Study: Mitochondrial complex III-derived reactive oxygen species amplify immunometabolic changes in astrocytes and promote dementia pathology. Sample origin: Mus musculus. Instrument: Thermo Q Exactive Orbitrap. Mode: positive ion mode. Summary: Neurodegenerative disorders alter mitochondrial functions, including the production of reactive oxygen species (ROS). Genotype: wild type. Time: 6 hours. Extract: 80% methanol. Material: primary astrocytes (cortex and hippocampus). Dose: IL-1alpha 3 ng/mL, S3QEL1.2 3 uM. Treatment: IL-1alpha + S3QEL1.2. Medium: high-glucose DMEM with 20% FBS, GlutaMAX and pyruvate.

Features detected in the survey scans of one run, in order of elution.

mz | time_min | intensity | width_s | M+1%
468.874 | 13.93 | 3.2e4 | 19 | -
230.964 | 13.96 | 2.3e5 | 19 | -
295.093 | 13.96 | 7.3e4 | 16 | -
366.925 | 13.96 | 6.7e4 | 21 | -
442.147 | 13.98 | 4.7e5 | 14 | 25
238.038 | 14.00 | 2.5e5 | 13 | 8
305.098 | 14.00 | 2.0e5 | 13 | 14
327.079 | 14.02 | 1.1e5 | 12 | -
464.129 | 14.02 | 1.1e5 | 16 | 22
218.150 | 14.02 | 7.9e4 | 21 | -
350.922 | 14.02 | 4.9e4 | 21 | -
590.089 | 14.09 | 7.8e4 | 14 | 24
338.902 | 14.09 | 3.4e4 | 22 | -
158.922 | 14.11 | 5.4e4 | 22 | -
142.948 | 14.13 | 4.8e5 | 22 | -
262.907 | 14.13 | 1.9e5 | 20 | -
240.925 | 14.13 | 1.6e5 | 21 | -
436.866 | 14.13 | 5.2e4 | 18 | -
360.883 | 14.13 | 4.6e4 | 21 | -
438.842 | 14.13 | 4.0e4 | 20 | -
458.847 | 14.13 | 4.0e4 | 18 | -
412.895 | 14.13 | 4.0e4 | 26 | -
377.000 | 14.15 | 2.7e5 | 12 | 9
183.975 | 14.15 | 1.5e5 | 22 | -
380.858 | 14.15 | 1.3e5 | 20 | -
358.876 | 14.15 | 8.8e4 | 21 | -
379.916 | 14.15 | 5.4e4 | 21 | -
496.960 | 14.15 | 4.3e4 | 11 | -
372.045 | 14.17 | 1.7e5 | 12 | -
336.894 | 14.17 | 6.5e4 | 24 | -
191.139 | 14.20 | 1.2e5 | 18 | -
330.073 | 14.20 | 9.6e4 | 59 | -
460.837 | 14.20 | 6.0e4 | 20 | -
478.835 | 14.20 | 4.7e4 | 17 | -
221.149 | 14.20 | 3.5e4 | 18 | -
245.077 | 14.20 | 3.1e4 | 12 | -
263.087 | 14.22 | 1.3e5 | 14 | -
313.064 | 14.22 | 7.6e4 | 14 | -
300.891 | 14.22 | 5.9e4 | 21 | -
438.855 | 14.22 | 5.7e4 | 24 | -
164.930 | 14.22 | 5.2e4 | 21 | -
291.082 | 14.24 | 1.1e5 | 14 | 12
310.930 | 14.28 | 4.4e4 | 8 | -
262.897 | 14.28 | 3.6e4 | 6 | -
212.953 | 14.30 | 1.6e5 | 13 | -
271.053 | 14.30 | 5.2e4 | 13 | -
486.878 | 14.30 | 4.5e4 | 17 | -
428.881 | 14.30 | 3.3e4 | 14 | -
508.862 | 14.30 | 3.2e4 | 13 | -
249.071 | 14.33 | 3.0e5 | 14 | 11
332.902 | 14.33 | 3.4e4 | 13 | -
118.082 | 14.35 | 4.3e4 | 39 | -
380.935 | 14.35 | 3.8e4 | 10 | -
696.922 | 14.35 | 3.2e4 | 11 | -
310.921 | 14.37 | 9.2e4 | 13 | -
702.898 | 14.37 | 7.7e4 | 24 | -
669.984 | 14.37 | 6.6e4 | 10 | -
599.979 | 14.37 | 4.0e4 | 15 | -
561.969 | 14.37 | 3.6e4 | 18 | -
265.982 | 14.37 | 3.3e4 | 14 | -
190.971 | 14.39 | 3.9e5 | 13 | -
523.971 | 14.39 | 2.4e5 | 19 | 21
239.139 | 14.39 | 2.4e5 | 192 | -
674.938 | 14.39 | 8.9e4 | 9 | -
231.998 | 14.39 | 8.1e4 | 11 | -
626.903 | 14.39 | 6.4e4 | 22 | -
246.967 | 14.39 | 6.1e4 | 14 | -
522.931 | 14.39 | 4.9e4 | 16 | -
724.878 | 14.39 | 4.9e4 | 20 | -
772.903 | 14.39 | 4.5e4 | 10 | -
652.957 | 14.39 | 3.5e4 | 8 | -
547.971 | 14.41 | 4.7e5 | 15 | 25
210.016 | 14.41 | 3.4e5 | 11 | -
186.016 | 14.41 | 2.6e5 | 11 | -
192.005 | 14.41 | 1.7e5 | 11 | -
528.940 | 14.41 | 1.7e5 | 20 | 13
524.955 | 14.41 | 9.8e4 | 18 | -
564.998 | 14.41 | 8.0e4 | 15 | 23
150.979 | 14.41 | 7.4e4 | 11 | -
990.917 | 14.41 | 6.8e4 | 11 | 29
985.969 | 14.41 | 4.8e4 | 10 | -
541.981 | 14.41 | 3.9e4 | 16 | -
507.946 | 14.41 | 3.7e4 | 15 | -
508.943 | 14.41 | 3.5e4 | 18 | -
566.924 | 14.41 | 3.1e4 | 18 | -
604.920 | 14.43 | 1.5e5 | 19 | 26
277.032 | 14.43 | 4.4e4 | 18 | -
259.021 | 14.43 | 4.1e4 | 18 | -
444.031 | 14.45 | 1.8e5 | 16 | 11
621.938 | 14.45 | 8.1e4 | 9 | 25
719.915 | 14.45 | 6.1e4 | 15 | -
176.961 | 14.45 | 4.5e4 | 18 | -
525.972 | 14.47 | 3.3e4 | 18 | -
726.868 | 14.47 | 3.1e4 | 18 | -
133.028 | 14.49 | 2.1e5 | 10 | -
137.983 | 14.49 | 1.9e5 | 13 | -
252.977 | 14.49 | 1.1e5 | 11 | -
248.021 | 14.49 | 9.1e4 | 9 | -
278.909 | 14.49 | 7.1e4 | 25 | -
179.010 | 14.49 | 6.2e4 | 11 | -
244.024 | 14.49 | 5.8e4 | 17 | -
243.026 | 14.49 | 3.6e4 | 36 | -
183.965 | 14.52 | 2.2e5 | 22 | -
617.065 | 14.52 | 9.2e4 | 14 | 19
256.927 | 14.52 | 7.6e4 | 15 | -
158.912 | 14.52 | 4.5e4 | 23 | -
374.941 | 14.52 | 3.1e4 | 15 | -
257.932 | 14.54 | 7.5e4 | 15 | -
248.076 | 14.54 | 3.8e4 | 17 | -
224.991 | 14.54 | 3.4e4 | 23 | -
357.924 | 14.54 | 3.3e4 | 27 | -
372.995 | 14.54 | 3.3e4 | 14 | -
115.087 | 14.56 | 4.0e5 | 33 | -
142.938 | 14.56 | 3.0e5 | 22 | -
262.888 | 14.56 | 1.3e5 | 19 | -
253.046 | 14.56 | 8.8e4 | 14 | -
300.974 | 14.56 | 3.1e4 | 22 | -
155.079 | 14.58 | 1.0e5 | 23 | -
616.081 | 14.62 | 5.8e4 | 13 | -
501.018 | 14.62 | 4.1e4 | 17 | -
164.920 | 14.62 | 3.8e4 | 19 | -
703.901 | 14.64 | 3.4e4 | 32 | -
505.973 | 14.66 | 3.9e5 | 17 | 10
546.987 | 14.66 | 1.4e5 | 15 | 19
603.937 | 14.66 | 1.2e5 | 18 | 23
522.987 | 14.66 | 9.7e4 | 15 | 22
505.960 | 14.69 | 1.8e5 | 17 | -
701.914 | 14.69 | 7.3e4 | 17 | -
625.921 | 14.69 | 5.6e4 | 17 | -
118.082 | 14.69 | 4.8e4 | 76 | -
723.895 | 14.69 | 4.5e4 | 15 | -
262.897 | 14.69 | 4.0e4 | 14 | -
118.092 | 14.69 | 3.5e4 | 81 | -
543.958 | 14.69 | 3.4e4 | 18 | -
112.050 | 14.71 | 6.7e4 | 33 | -
527.958 | 14.71 | 5.9e4 | 17 | -
365.049 | 14.73 | 5.2e4 | 13 | -
310.008 | 14.75 | 8.8e4 | 18 | -
264.053 | 14.75 | 6.8e4 | 15 | -
251.160 | 14.77 | 5.0e4 | 25 | -
210.061 | 14.77 | 4.1e4 | 14 | -
432.939 | 14.79 | 4.9e4 | 19 | -
410.957 | 14.81 | 6.4e4 | 17 | -
230.990 | 14.81 | 4.3e4 | 13 | -
256.030 | 14.81 | 3.7e4 | 17 | -
256.042 | 14.81 | 3.4e4 | 14 | -
314.963 | 14.81 | 3.3e4 | 18 | -
334.974 | 14.81 | 3.2e4 | 16 | -
236.998 | 14.84 | 3.1e5 | 17 | 8
316.051 | 14.84 | 2.2e5 | 18 | 19
297.056 | 14.84 | 1.3e5 | 18 | 20
354.007 | 14.84 | 9.2e4 | 18 | -
275.024 | 14.84 | 6.9e4 | 17 | -
357.933 | 14.84 | 6.8e4 | 51 | -
189.134 | 14.84 | 6.3e4 | 25 | -
252.972 | 14.84 | 3.3e4 | 16 | -
297.006 | 14.84 | 3.1e4 | 18 | -
714.475 | 14.86 | 3.6e4 | 19 | 158
163.108 | 14.88 | 7.4e4 | 25 | -
857.370 | 14.90 | 3.9e4 | 18 | -
181.028 | 14.92 | 7.2e4 | 34 | -
161.121 | 14.94 | 4.8e4 | 13 | -
161.123 | 14.97 | 4.4e4 | 18 | -
714.642 | 14.99 | 5.3e4 | 30 | -
222.055 | 14.99 | 3.2e4 | 35 | -
162.126 | 15.01 | 5.9e4 | 22 | -
306.075 | 15.03 | 4.4e4 | 26 | -
183.110 | 15.05 | 3.2e5 | 21 | 8
220.925 | 15.10 | 4.6e4 | 42 | -
779.427 | 15.10 | 3.4e4 | 61 | -
240.925 | 15.12 | 1.3e5 | 44 | -
412.894 | 15.12 | 6.4e4 | 42 | -
379.915 | 15.12 | 5.0e4 | 46 | -
436.866 | 15.12 | 3.6e4 | 40 | -
218.150 | 15.12 | 3.4e4 | 20 | -
340.063 | 15.14 | 8.3e4 | 35 | -
158.922 | 15.14 | 6.8e4 | 42 | -
438.855 | 15.14 | 5.9e4 | 53 | -
300.983 | 15.14 | 5.6e4 | 55 | -
360.883 | 15.14 | 3.9e4 | 34 | -
779.882 | 15.14 | 3.4e4 | 33 | -
278.880 | 15.14 | 3.1e4 | 39 | -
424.101 | 15.16 | 3.0e5 | 13 | 15
434.985 | 15.16 | 2.0e5 | 16 | -
262.907 | 15.16 | 1.7e5 | 40 | -
380.857 | 15.16 | 1.2e5 | 37 | -
164.930 | 15.16 | 1.1e5 | 42 | -
414.884 | 15.16 | 9.1e4 | 47 | -
460.836 | 15.16 | 8.3e4 | 42 | -
300.891 | 15.16 | 7.9e4 | 42 | -
446.083 | 15.16 | 6.3e4 | 14 | -
714.725 | 15.16 | 5.5e4 | 12 | -
779.700 | 15.16 | 4.5e4 | 30 | -
394.884 | 15.16 | 3.6e4 | 42 | -
104.082 | 15.18 | 3.4e4 | 54 | -
261.121 | 15.18 | 3.2e4 | 58 | -
452.011 | 15.21 | 7.0e4 | 17 | -
456.967 | 15.21 | 6.7e4 | 16 | -
183.974 | 15.25 | 1.5e5 | 49 | -
372.035 | 15.25 | 7.2e4 | 18 | -
714.558 | 15.25 | 5.4e4 | 10 | 79
337.933 | 15.25 | 3.6e4 | 47 | -
458.847 | 15.27 | 4.9e4 | 35 | -
331.944 | 15.27 | 4.0e4 | 56 | -
313.933 | 15.29 | 3.3e4 | 46 | -
487.213 | 15.32 | 5.9e4 | 26 | -
266.966 | 15.32 | 4.7e4 | 95 | -
355.944 | 15.32 | 3.7e4 | 48 | -
741.920 | 15.34 | 6.2e4 | 16 | -
466.112 | 15.34 | 3.4e4 | 14 | -
128.953 | 15.36 | 3.6e4 | 35 | -
456.858 | 15.36 | 3.6e4 | 35 | -
545.981 | 15.38 | 2.9e5 | 16 | -
567.962 | 15.38 | 8.5e4 | 16 | -
562.994 | 15.38 | 7.9e4 | 17 | -
581.003 | 15.38 | 5.3e4 | 17 | -
763.902 | 15.38 | 4.7e4 | 14 | -
563.977 | 15.40 | 2.0e5 | 18 | 23
643.942 | 15.40 | 1.3e5 | 18 | 29
586.993 | 15.40 | 9.0e4 | 21 | 27
152.056 | 15.40 | 4.1e4 | 26 | -
541.024 | 15.40 | 3.6e4 | 17 | -
264.053 | 15.45 | 7.6e4 | 14 | -
347.142 | 15.45 | 7.2e4 | 27 | -
665.924 | 15.45 | 5.0e4 | 16 | -
325.160 | 15.47 | 3.8e5 | 26 | 15
362.984 | 15.47 | 4.4e4 | 18 | -
129.102 | 15.53 | 4.7e5 | 6 | -
670.102 | 15.53 | 1.9e5 | 18 | 20
341.003 | 15.53 | 1.7e5 | 18 | -
358.029 | 15.53 | 6.9e4 | 17 | -
692.083 | 15.53 | 4.5e4 | 20 | -
790.049 | 15.53 | 3.7e4 | 17 | -
189.134 | 15.55 | 1.2e5 | 19 | -
504.981 | 15.55 | 4.9e4 | 17 | -
174.123 | 15.55 | 4.6e4 | 18 | -
487.108 | 15.55 | 4.2e4 | 20 | -
857.370 | 15.55 | 3.2e4 | 25 | -
157.080 | 15.57 | 4.9e4 | 49 | -
228.064 | 15.57 | 3.5e4 | 74 | -
465.001 | 15.60 | 6.2e4 | 20 | -
387.030 | 15.62 | 1.8e5 | 38 | -
399.144 | 15.62 | 4.4e4 | 33 | -
147.101 | 15.64 | 8.5e4 | 16 | -
89.107 | 15.66 | 2.1e5 | 30 | -
72.081 | 15.66 | 9.9e4 | 47 | -
147.065 | 15.66 | 6.3e4 | 19 | -
511.139 | 15.66 | 4.6e4 | 26 | -
117.102 | 15.66 | 3.5e4 | 236 | -
147.126 | 15.68 | 7.4e4 | 20 | -
147.132 | 15.68 | 5.7e4 | 23 | -
779.610 | 15.68 | 5.5e4 | 14 | -
203.183 | 15.68 | 5.3e4 | 195 | -
583.240 | 15.68 | 3.9e4 | 16 | -
145.098 | 15.68 | 3.3e4 | 7 | -
147.122 | 15.70 | 2.0e5 | 18 | -
147.092 | 15.70 | 9.4e4 | 13 | -
291.112 | 15.70 | 8.6e4 | 25 | -
535.111 | 15.70 | 7.5e4 | 23 | -
329.068 | 15.70 | 6.9e4 | 32 | -
489.172 | 15.70 | 5.1e4 | 24 | -
413.177 | 15.70 | 5.0e4 | 23 | -
992.117 | 15.70 | 4.2e4 | 19 | -
130.095 | 15.70 | 4.1e4 | 6 | -
571.120 | 15.70 | 3.7e4 | 21 | -
422.035 | 15.72 | 1.5e5 | 16 | -
267.071 | 15.72 | 1.4e5 | 34 | -
146.165 | 15.72 | 1.1e5 | 26 | -
581.041 | 15.72 | 9.0e4 | 14 | -
415.152 | 15.72 | 7.3e4 | 23 | -
308.217 | 15.72 | 7.0e4 | 23 | -
561.258 | 15.72 | 5.3e4 | 16 | -
149.023 | 15.72 | 4.4e4 | 64 | -
249.102 | 15.72 | 4.3e4 | 18 | -
587.148 | 15.72 | 3.3e4 | 18 | -
152.082 | 15.72 | 3.1e4 | 171 | -
749.127 | 15.74 | 1.6e5 | 16 | 26
873.251 | 15.74 | 1.3e5 | 11 | 28
158.165 | 15.74 | 9.3e4 | 125 | -
340.189 | 15.74 | 7.5e4 | 18 | -
74.023 | 15.74 | 6.5e4 | 24 | -
315.200 | 15.74 | 4.9e4 | 19 | -
391.195 | 15.74 | 4.8e4 | 18 | -
118.082 | 15.74 | 4.8e4 | 30 | -
609.129 | 15.74 | 4.2e4 | 20 | -
185.068 | 15.74 | 4.1e4 | 32 | -
895.230 | 15.74 | 3.7e4 | 6 | -
154.050 | 15.74 | 3.4e4 | 74 | -
359.164 | 15.74 | 3.2e4 | 20 | -
727.146 | 15.76 | 4.0e5 | 14 | 27
405.009 | 15.76 | 3.1e5 | 16 | 11
413.164 | 15.76 | 1.5e5 | 23 | -
511.156 | 15.76 | 1.1e5 | 25 | -
101.107 | 15.76 | 9.7e4 | 19 | -
112.076 | 15.76 | 8.0e4 | 24 | -
135.055 | 15.76 | 5.2e4 | 360 | -
992.220 | 15.76 | 4.5e4 | 24 | -
625.004 | 15.76 | 4.1e4 | 21 | -
225.090 | 15.76 | 3.5e4 | 19 | -
251.085 | 15.76 | 3.4e4 | 37 | -
762.591 | 15.76 | 3.2e4 | 8 | -
178.122 | 15.76 | 3.1e4 | 206 | -
130.081 | 15.78 | 1.4e5 | 20 | -
131.083 | 15.78 | 7.9e4 | 16 | -
275.207 | 15.78 | 7.2e4 | 19 | -
315.187 | 15.78 | 6.9e4 | 21 | -
826.851 | 15.78 | 5.5e4 | 10 | -
857.570 | 15.78 | 3.2e4 | 8 | -
513.129 | 15.80 | 1.7e5 | 24 | -
603.023 | 15.80 | 8.1e4 | 20 | -
102.091 | 15.80 | 7.4e4 | 38 | -
85.084 | 15.80 | 6.1e4 | 21 | -
147.127 | 15.80 | 5.9e4 | 15 | -
345.048 | 15.80 | 4.7e4 | 37 | -
435.145 | 15.80 | 4.4e4 | 23 | -
172.097 | 15.80 | 4.0e4 | 140 | -
600.072 | 15.80 | 4.0e4 | 13 | -
140.107 | 15.80 | 4.0e4 | 115 | -
902.202 | 15.80 | 3.7e4 | 14 | -
184.045 | 15.80 | 3.1e4 | 31 | -
191.076 | 15.83 | 3.7e5 | 30 | -
229.103 | 15.83 | 1.1e5 | 32 | -
826.768 | 15.83 | 4.8e4 | 18 | -
631.112 | 15.83 | 4.1e4 | 23 | -
147.098 | 15.83 | 4.0e4 | 9 | -
147.139 | 15.83 | 3.5e4 | 19 | -
89.071 | 15.83 | 3.3e4 | 180 | -
156.138 | 15.83 | 3.3e4 | 33 | -
327.079 | 15.85 | 1.4e5 | 34 | -
365.035 | 15.85 | 1.1e5 | 38 | -
147.160 | 15.85 | 5.4e4 | 19 | -
363.046 | 15.85 | 5.0e4 | 37 | -
709.086 | 15.85 | 4.6e4 | 11 | -
320.217 | 15.85 | 4.4e4 | 34 | -
151.087 | 15.85 | 4.0e4 | 332 | -
147.095 | 15.85 | 3.7e4 | 16 | -
147.086 | 15.85 | 3.7e4 | 16 | -
557.094 | 15.85 | 3.5e4 | 16 | -
533.122 | 15.85 | 3.2e4 | 24 | -
79.021 | 15.87 | 4.0e5 | 9 | -
289.053 | 15.87 | 2.8e5 | 34 | -
267.059 | 15.87 | 7.9e4 | 35 | -
311.035 | 15.87 | 6.0e4 | 34 | -
185.165 | 15.87 | 4.3e4 | 360 | -
125.090 | 15.87 | 3.2e4 | 9 | -
463.012 | 15.91 | 9.9e4 | 39 | -
157.097 | 15.91 | 3.1e4 | 136 | -
250.037 | 15.93 | 8.9e4 | 18 | -
425.014 | 15.93 | 8.2e4 | 40 | -
486.983 | 15.93 | 6.7e4 | 23 | -
827.017 | 15.93 | 6.4e4 | 25 | -
902.113 | 15.93 | 5.7e4 | 8 | -
409.012 | 15.93 | 5.5e4 | 35 | -
118.082 | 15.93 | 4.5e4 | 34 | -
215.157 | 15.93 | 4.4e4 | 371 | -
327.008 | 15.93 | 4.1e4 | 153 | -
120.102 | 15.93 | 3.4e4 | 278 | -
175.109 | 15.95 | 3.8e5 | 28 | -
483.003 | 15.95 | 6.6e4 | 28 | -
127.086 | 15.95 | 5.2e4 | 303 | -
461.023 | 15.95 | 5.2e4 | 35 | -
826.852 | 15.95 | 4.6e4 | 13 | -
119.083 | 15.95 | 3.5e4 | 106 | -
122.096 | 15.97 | 1.0e5 | 364 | -
446.997 | 15.97 | 5.2e4 | 34 | -
584.960 | 15.97 | 3.3e4 | 14 | -
901.927 | 15.99 | 7.4e4 | 11 | -
387.017 | 15.99 | 4.8e4 | 38 | -
158.092 | 16.02 | 4.6e5 | 9 | -
902.200 | 16.02 | 6.9e4 | 9 | -
187.037 | 16.02 | 4.9e4 | 118 | -
236.998 | 16.02 | 3.3e4 | 103 | -
167.081 | 16.04 | 6.1e4 | 364 | -
484.993 | 16.04 | 5.0e4 | 20 | -
138.091 | 16.04 | 3.4e4 | 113 | -
902.019 | 16.06 | 7.6e4 | 10 | -
826.934 | 16.06 | 6.0e4 | 14 | -
826.684 | 16.06 | 3.7e4 | 9 | -
992.021 | 16.06 | 3.5e4 | 9 | -
70.065 | 16.10 | 1.5e5 | 10 | -
202.122 | 16.10 | 3.2e4 | 110 | -
207.078 | 16.12 | 4.3e4 | 77 | -
125.090 | 16.12 | 3.4e4 | 79 | -
140.071 | 16.12 | 3.3e4 | 29 | -
140.082 | 16.14 | 3.7e4 | 76 | -
102.066 | 16.14 | 3.1e4 | 28 | -
74.096 | 16.16 | 1.8e5 | 386 | -
901.836 | 16.16 | 5.6e4 | 32 | -
195.122 | 16.16 | 4.5e4 | 294 | -
181.061 | 16.16 | 3.3e4 | 266 | -
158.118 | 16.16 | 3.1e4 | 43 | -
355.085 | 16.18 | 1.3e5 | 27 | -
181.163 | 16.18 | 7.2e4 | 333 | -
491.018 | 16.18 | 5.0e4 | 29 | -
172.116 | 16.18 | 4.2e4 | 301 | -
165.066 | 16.18 | 3.4e4 | 103 | -
79.021 | 16.20 | 4.5e5 | 19 | -
317.059 | 16.20 | 3.0e5 | 28 | -
386.206 | 16.20 | 1.8e5 | 28 | -
175.104 | 16.20 | 1.7e5 | 11 | -
